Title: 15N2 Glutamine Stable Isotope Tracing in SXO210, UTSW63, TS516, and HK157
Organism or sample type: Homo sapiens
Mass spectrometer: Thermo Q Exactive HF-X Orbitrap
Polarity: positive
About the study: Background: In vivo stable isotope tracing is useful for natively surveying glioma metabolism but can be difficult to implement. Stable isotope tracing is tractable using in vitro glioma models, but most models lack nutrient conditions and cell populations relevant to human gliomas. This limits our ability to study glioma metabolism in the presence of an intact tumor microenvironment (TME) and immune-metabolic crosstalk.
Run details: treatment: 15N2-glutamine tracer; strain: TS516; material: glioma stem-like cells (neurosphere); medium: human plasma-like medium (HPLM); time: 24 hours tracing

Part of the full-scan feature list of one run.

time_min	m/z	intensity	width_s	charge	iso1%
9.63	341.017	2.5e4	15	-	-
9.63	304.999	2.5e4	16	-	-
9.63	486.004	2.4e4	9	-	-
9.63	606.020	2.3e4	9	-	-
9.63	161.977	2.3e4	9	-	-
9.65	198.000	3.4e4	14	-	-
9.65	538.081	3.2e4	7	-	-
9.67	149.023	2.8e5	53	-	-
9.67	283.018	5.5e4	12	-	-
9.67	332.047	3.7e4	18	-	-
9.67	194.997	2.8e4	14	-	-
9.67	298.992	2.6e4	13	-	-
9.67	654.987	2.4e4	6	-	-
9.67	320.973	2.3e4	18	-	-
9.71	322.076	3.0e4	102	-	-
9.73	375.222	2.2e5	12	1	27
9.74	277.102	1.9e5	8	1	8
9.74	188.115	5.8e4	12	-	-
9.74	299.084	4.2e4	7	-	-
9.76	244.932	4.6e4	49	-	-
9.76	373.097	2.8e4	26	-	-
9.78	352.054	2.9e4	61	-	-
9.80	218.859	2.4e4	33	-	-
9.82	114.892	3.2e4	25	-	-
9.82	160.096	2.6e4	63	-	-
9.84	130.049	4.0e5	6	-	-
9.84	148.060	2.1e5	5	-	-
9.84	96.921	1.2e5	43	-	-
9.84	80.948	1.2e5	26	-	-
9.84	162.112	2.6e4	19	-	-
9.86	544.232	4.4e4	13	-	-
9.86	398.849	4.0e4	12	-	-
9.92	381.078	2.5e4	21	-	-
9.94	340.079	9.2e4	8	-	-
9.94	679.101	7.6e4	11	1	34
9.94	717.057	3.4e4	9	-	-
9.94	118.065	3.1e4	12	-	-
9.94	362.062	3.0e4	11	-	-
9.96	234.076	2.9e5	252	1	7
9.96	136.061	2.2e5	18	-	-
9.96	189.073	1.2e5	59	-	-
9.96	744.080	1.1e5	12	1	28
9.96	545.957	9.9e4	15	-	-
9.96	673.094	9.5e4	11	-	-
9.96	248.034	8.4e4	47	-	-
9.96	695.075	7.2e4	11	1	37
9.96	122.106	7.0e4	20	-	-
9.96	224.837	5.5e4	16	-	-
9.96	252.048	4.6e4	41	-	-
9.96	589.007	3.6e4	13	-	-
9.96	586.974	3.4e4	14	-	-
9.96	701.084	3.3e4	14	-	-
9.96	205.047	2.9e4	62	-	-
9.96	268.132	2.6e4	12	-	-
9.96	766.061	2.5e4	14	-	-
9.96	432.084	2.3e4	31	-	-
9.98	529.970	2.7e5	16	1	23
9.98	529.983	2.7e5	13	1	13
9.98	657.120	1.6e5	9	1	24
9.98	651.112	1.5e5	9	1	35
9.98	551.965	1.1e5	15	-	-
9.98	551.952	1.0e5	16	1	30
9.98	567.939	7.5e4	9	-	-
9.98	307.082	6.6e4	13	-	-
9.98	567.926	6.0e4	11	-	-
9.98	180.086	5.8e4	11	-	-
9.98	484.114	5.7e4	8	-	-
9.98	570.996	5.3e4	14	-	-
9.98	637.114	4.5e4	12	-	-
9.98	317.934	3.2e4	12	-	-
9.98	589.949	2.9e4	14	-	-
9.98	567.967	2.9e4	11	-	-
9.98	723.068	2.9e4	6	-	-
9.98	711.049	2.8e4	8	-	-
9.98	573.946	2.7e4	18	-	-
9.98	573.934	2.4e4	12	-	-
10.00	589.921	4.4e4	8	-	-
10.00	149.044	3.1e4	36	-	-
10.00	589.907	2.9e4	15	-	-
10.00	270.021	2.4e4	8	-	-
10.02	422.034	8.4e4	13	-	-
10.02	200.058	4.2e4	27	-	-
10.02	260.906	4.0e4	53	-	-
10.02	198.088	2.5e4	13	-	-
10.02	107.085	2.3e4	87	-	-
10.04	405.007	2.3e5	12	-	-
10.04	448.971	7.0e4	12	-	-
10.04	97.028	6.5e4	11	-	-
10.04	200.102	2.6e4	12	-	-
10.04	486.927	2.6e4	7	-	-
10.04	118.110	2.4e4	32	-	-
10.04	276.195	2.4e4	16	-	-
10.06	426.989	1.8e5	12	-	-
10.06	172.975	4.8e4	41	-	-
10.06	464.945	4.3e4	12	-	-
10.08	442.963	6.7e4	11	-	-
10.10	238.037	7.9e4	8	-	-
10.10	167.996	3.0e4	21	-	-
10.10	438.840	2.5e4	31	-	-
10.12	375.007	4.2e4	32	-	-
